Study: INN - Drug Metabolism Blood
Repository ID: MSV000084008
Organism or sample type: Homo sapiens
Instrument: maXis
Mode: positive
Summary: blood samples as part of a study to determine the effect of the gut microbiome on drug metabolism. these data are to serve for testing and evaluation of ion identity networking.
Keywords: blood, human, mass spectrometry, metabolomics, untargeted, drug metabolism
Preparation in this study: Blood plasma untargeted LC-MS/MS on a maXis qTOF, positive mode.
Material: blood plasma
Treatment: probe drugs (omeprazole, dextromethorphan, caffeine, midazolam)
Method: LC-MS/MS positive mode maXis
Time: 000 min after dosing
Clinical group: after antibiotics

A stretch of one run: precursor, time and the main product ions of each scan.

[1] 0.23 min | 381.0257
data = [(80.947, 9), (82.943, 10), (164.930, 8), (198.863, 7), (199.991, 7), (203.054, 100), (206.892, 9), (309.043, 11), (320.916, 7), (381.030, 53)]

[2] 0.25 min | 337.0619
data = [(132.003, 2), (138.052, 3), (175.046, 3), (178.009, 2), (203.075, 3), (204.025, 12), (221.086, 2), (233.054, 3), (279.058, 10), (337.064, 100)]

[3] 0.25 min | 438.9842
data = [(80.946, 20), (160.032, 7), (198.863, 6), (254.817, 6), (261.009, 7), (337.064, 5), (381.024, 17), (399.002, 5), (403.008, 100), (404.014, 9)]

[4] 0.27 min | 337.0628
data = [(138.053, 4), (175.045, 5), (178.009, 3), (203.078, 3), (204.024, 15), (217.056, 4), (233.054, 4), (247.070, 4), (279.057, 13), (337.063, 100)]

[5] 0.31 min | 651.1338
data = [(269.047, 6), (315.081, 100), (316.086, 13), (359.044, 65), (360.052, 5), (651.134, 31)]

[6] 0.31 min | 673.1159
data = [(203.077, 3), (315.080, 48), (316.084, 8), (331.052, 3), (337.060, 54), (359.043, 6), (381.024, 16), (382.036, 4), (418.991, 3), (673.117, 100)]

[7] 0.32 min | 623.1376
data = [(225.056, 6), (269.046, 8), (287.055, 12), (305.068, 7), (331.049, 100), (332.052, 8), (349.058, 12), (477.988, 6), (540.004, 14), (623.135, 33)]

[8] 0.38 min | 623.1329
data = [(267.940, 10), (287.056, 10), (331.047, 100), (332.046, 10), (349.056, 10), (393.972, 9), (477.987, 13), (540.003, 31), (558.018, 13), (623.139, 36)]

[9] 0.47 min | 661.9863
data = [(150.895, 15), (203.054, 11), (315.087, 75), (369.005, 10), (375.014, 26), (494.954, 12), (561.093, 12), (620.474, 13), (622.027, 100), (659.986, 66)]

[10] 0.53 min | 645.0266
data = [(203.059, 25), (294.103, 21), (353.035, 100), (359.000, 19), (368.010, 19), (472.900, 23), (485.998, 22), (500.967, 20), (502.985, 32), (533.482, 22)]

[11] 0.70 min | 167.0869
data = [(120.081, 100), (121.083, 12)]

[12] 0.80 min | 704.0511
data = [(83.022, 5), (430.794, 5), (431.965, 4), (503.848, 5), (584.700, 4), (642.330, 4), (644.010, 100), (645.010, 17)]

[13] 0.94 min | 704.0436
data = [(644.012, 100), (645.018, 36)]

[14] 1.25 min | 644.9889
data = [(152.036, 100), (290.980, 89), (442.882, 89), (513.912, 61), (558.421, 58), (596.726, 66)]

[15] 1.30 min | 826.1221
data = [(118.061, 7), (132.978, 7), (188.077, 7), (205.099, 17), (206.115, 8), (555.385, 7), (616.748, 7), (622.032, 100), (623.038, 11), (712.454, 7)]

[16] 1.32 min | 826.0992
data = [(188.073, 22), (189.077, 9), (205.098, 31), (544.019, 8), (622.028, 100), (622.925, 7), (623.026, 15), (643.997, 13), (720.914, 8), (739.118, 8)]

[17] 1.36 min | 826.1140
data = [(82.946, 6), (188.070, 16), (205.097, 14), (206.095, 10), (290.925, 6), (572.971, 9), (622.033, 100), (623.027, 30), (643.996, 9), (691.819, 6)]

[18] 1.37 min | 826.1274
data = [(188.071, 14), (205.097, 21), (206.105, 13), (249.057, 7), (600.816, 6), (622.027, 100), (623.027, 25), (637.477, 6), (644.007, 10), (778.920, 5)]

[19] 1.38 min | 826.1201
data = [(140.051, 12), (146.061, 7), (188.069, 34), (202.997, 8), (205.094, 37), (426.897, 11), (622.026, 100), (623.030, 39), (644.010, 14), (789.947, 8)]

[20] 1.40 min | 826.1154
data = [(188.068, 10), (205.098, 14), (267.941, 5), (386.031, 6), (404.473, 5), (455.990, 7), (462.999, 6), (622.027, 100), (623.029, 11), (746.793, 6)]

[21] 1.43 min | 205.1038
data = [(144.082, 6), (146.060, 25), (188.072, 100), (189.074, 14)]

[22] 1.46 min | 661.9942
data = [(175.033, 13), (349.076, 10), (373.958, 12), (397.018, 14), (457.010, 12), (520.020, 11), (540.012, 10), (584.929, 14), (622.030, 100), (659.987, 13)]

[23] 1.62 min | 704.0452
data = [(86.096, 4), (309.946, 5), (431.917, 5), (468.797, 5), (594.346, 5), (602.012, 5), (634.696, 5), (643.893, 11), (644.012, 100), (645.012, 22)]

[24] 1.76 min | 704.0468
data = [(80.947, 4), (84.074, 5), (321.046, 7), (470.143, 5), (588.316, 5), (628.738, 5), (644.011, 100), (645.022, 18), (646.036, 6), (648.854, 4)]

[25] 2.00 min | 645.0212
data = [(125.032, 13), (135.003, 20), (156.983, 14), (221.935, 11), (226.960, 15), (472.837, 12), (554.809, 20), (559.854, 15), (589.150, 19), (645.013, 100)]

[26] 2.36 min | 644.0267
data = [(83.023, 39), (258.077, 31), (294.046, 59), (330.073, 26), (449.955, 24), (464.905, 26), (540.203, 26), (556.778, 32), (602.035, 28), (640.998, 100)]

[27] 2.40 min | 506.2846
data = [(175.116, 58), (221.108, 40), (288.203, 49), (359.200, 41), (459.252, 71), (481.252, 84), (483.255, 42), (489.273, 52), (491.280, 54), (506.287, 100)]

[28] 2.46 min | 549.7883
data = [(110.071, 8), (175.119, 14), (262.096, 6), (296.154, 19), (324.138, 7), (341.184, 6), (401.289, 6), (403.161, 6), (472.752, 13), (549.792, 100)]

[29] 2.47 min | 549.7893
data = [(110.072, 13), (159.096, 9), (165.073, 3), (175.115, 6), (296.151, 6), (297.168, 3), (314.995, 4), (324.147, 8), (533.273, 4), (549.785, 100)]

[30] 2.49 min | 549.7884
data = [(110.072, 18), (159.091, 17), (224.122, 10), (271.173, 10), (280.966, 11), (296.155, 23), (435.186, 15), (472.743, 10), (537.775, 13), (549.788, 100)]

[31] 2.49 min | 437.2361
data = [(263.151, 6), (284.179, 7), (293.017, 8), (341.099, 6), (351.917, 7), (392.956, 7), (394.247, 7), (395.236, 6), (415.031, 8), (437.240, 100)]

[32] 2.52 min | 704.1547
data = [(172.063, 8), (186.077, 6), (201.133, 7), (204.087, 10), (308.902, 6), (474.838, 6), (607.675, 6), (626.294, 6), (644.012, 100), (645.016, 15)]

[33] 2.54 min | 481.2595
data = [(157.102, 6), (234.097, 8), (264.893, 8), (282.005, 7), (299.114, 7), (341.945, 8), (427.733, 9), (427.876, 9), (455.956, 8), (481.266, 100)]

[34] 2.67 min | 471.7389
data = [(86.096, 100), (132.103, 66), (173.125, 8), (245.186, 16), (296.158, 12), (324.147, 14), (341.147, 7), (397.180, 9), (406.185, 8), (453.186, 10)]

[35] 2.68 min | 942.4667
data = [(200.835, 10), (229.101, 12), (324.138, 13), (358.139, 11), (611.262, 13), (612.242, 12), (644.017, 13), (698.277, 17), (811.380, 11), (942.466, 100)]

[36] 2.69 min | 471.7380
data = [(80.948, 8), (86.096, 100), (132.102, 68), (159.091, 11), (173.130, 8), (245.182, 21), (296.150, 8), (397.187, 24), (397.696, 11), (453.190, 11)]

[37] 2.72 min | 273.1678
data = [(136.971, 7), (205.081, 8), (205.098, 11), (212.972, 8), (228.979, 8), (273.168, 100)]

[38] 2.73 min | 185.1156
data = [(77.002, 13), (84.959, 14), (144.992, 10), (145.103, 9), (161.972, 15), (162.011, 10), (163.002, 12), (163.112, 12), (181.131, 8), (185.115, 100)]

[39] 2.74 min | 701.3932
data = [(83.021, 12), (135.004, 8), (316.878, 8), (522.275, 10), (558.031, 7), (592.818, 8), (637.260, 8), (644.015, 100), (645.027, 20), (701.388, 48)]

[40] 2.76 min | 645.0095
data = [(162.016, 100), (163.023, 70), (181.100, 89), (298.944, 85), (308.906, 61), (333.033, 65), (530.855, 65), (531.734, 67), (640.625, 65), (641.504, 61)]

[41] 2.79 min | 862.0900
data = [(135.006, 11), (181.048, 16), (239.087, 10), (241.067, 100), (568.758, 12), (592.802, 15), (606.010, 10), (644.012, 27), (670.890, 11), (696.646, 11)]

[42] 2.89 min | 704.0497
data = [(143.046, 8), (292.912, 6), (325.049, 7), (561.306, 7), (580.948, 6), (619.865, 7), (644.010, 100), (644.996, 11), (645.036, 8), (701.492, 20)]

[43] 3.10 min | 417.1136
data = [(85.101, 4), (228.035, 65), (229.036, 10), (244.797, 4), (246.045, 100), (264.057, 44), (265.059, 11), (267.065, 5), (370.197, 5), (417.111, 68)]

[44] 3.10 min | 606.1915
data = [(191.083, 5), (228.035, 48), (229.039, 9), (246.045, 38), (247.042, 6), (264.051, 8), (417.113, 100), (418.117, 22), (491.041, 5), (599.753, 5)]

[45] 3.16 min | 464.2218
data = [(130.052, 13), (218.929, 10), (297.127, 33), (298.131, 10), (328.952, 12), (331.165, 13), (385.958, 13), (388.973, 17), (421.048, 17), (464.216, 100)]

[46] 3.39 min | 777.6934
data = [(86.098, 19), (196.070, 14), (216.100, 16), (464.256, 16), (645.558, 14), (646.849, 15), (663.020, 23), (731.686, 100), (765.192, 21), (777.690, 23)]

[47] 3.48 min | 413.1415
data = [(75.945, 7), (142.938, 100), (152.118, 6), (286.984, 6), (293.171, 6), (300.155, 6), (304.135, 7), (306.205, 8), (321.258, 6), (326.825, 8)]

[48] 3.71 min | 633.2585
data = [(299.138, 42), (407.059, 15), (488.276, 19), (488.768, 12), (505.488, 13), (563.088, 15), (572.218, 13), (594.584, 13), (616.248, 14), (633.261, 100)]

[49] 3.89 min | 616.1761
data = [(115.963, 13), (271.114, 13), (304.981, 14), (313.148, 13), (509.028, 12), (540.011, 25), (554.003, 12), (557.048, 13), (614.181, 17), (616.176, 100)]

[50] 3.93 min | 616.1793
data = [(462.202, 8), (494.127, 8), (501.879, 7), (537.461, 7), (557.170, 22), (571.268, 7), (599.251, 10), (601.264, 7), (614.192, 21), (616.173, 100)]

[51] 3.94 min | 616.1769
data = [(83.023, 8), (289.943, 8), (316.949, 7), (461.812, 9), (498.143, 11), (523.226, 8), (537.009, 8), (557.160, 24), (558.175, 13), (616.177, 100)]

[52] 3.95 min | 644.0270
data = [(80.951, 44), (151.048, 45), (220.946, 40), (299.142, 100), (329.968, 48), (335.226, 42), (437.240, 44), (440.929, 44), (530.827, 42), (626.193, 45)]

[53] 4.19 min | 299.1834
data = [(131.083, 10), (184.890, 12), (215.887, 10), (234.932, 9), (243.212, 8), (257.116, 10), (259.132, 9), (282.280, 7), (296.968, 6), (299.185, 100)]

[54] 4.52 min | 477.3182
data = [(231.136, 17), (242.848, 10), (305.082, 10), (325.027, 10), (337.261, 11), (339.768, 14), (407.147, 10), (415.309, 11), (475.308, 17), (477.319, 100)]

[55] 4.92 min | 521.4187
data = [(83.083, 51), (125.095, 40), (147.073, 53), (148.008, 51), (170.996, 57), (225.169, 44), (347.301, 46), (437.219, 69), (475.380, 100), (504.418, 46)]

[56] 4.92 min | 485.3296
data = [(135.119, 10), (145.096, 10), (181.119, 11), (185.131, 12), (277.212, 15), (311.124, 14), (321.290, 11), (447.355, 10), (482.354, 15), (485.330, 100)]

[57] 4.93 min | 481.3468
data = [(171.137, 12), (277.200, 19), (307.229, 18), (317.255, 14), (435.349, 13), (436.840, 15), (447.340, 18), (465.368, 16), (479.332, 22), (481.349, 100)]

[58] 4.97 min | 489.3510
data = [(147.115, 11), (249.186, 11), (352.275, 11), (377.267, 10), (432.349, 11), (455.355, 10), (471.346, 14), (474.366, 12), (487.297, 10), (487.341, 100)]

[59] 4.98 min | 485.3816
data = [(133.067, 44), (141.125, 51), (141.950, 46), (163.149, 60), (227.058, 45), (281.251, 46), (319.267, 73), (431.358, 100), (467.381, 91), (483.310, 86)]

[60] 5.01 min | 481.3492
data = [(218.166, 7), (227.126, 5), (275.206, 5), (277.217, 6), (339.260, 11), (423.344, 8), (465.361, 12), (478.773, 5), (479.339, 17), (481.352, 100)]
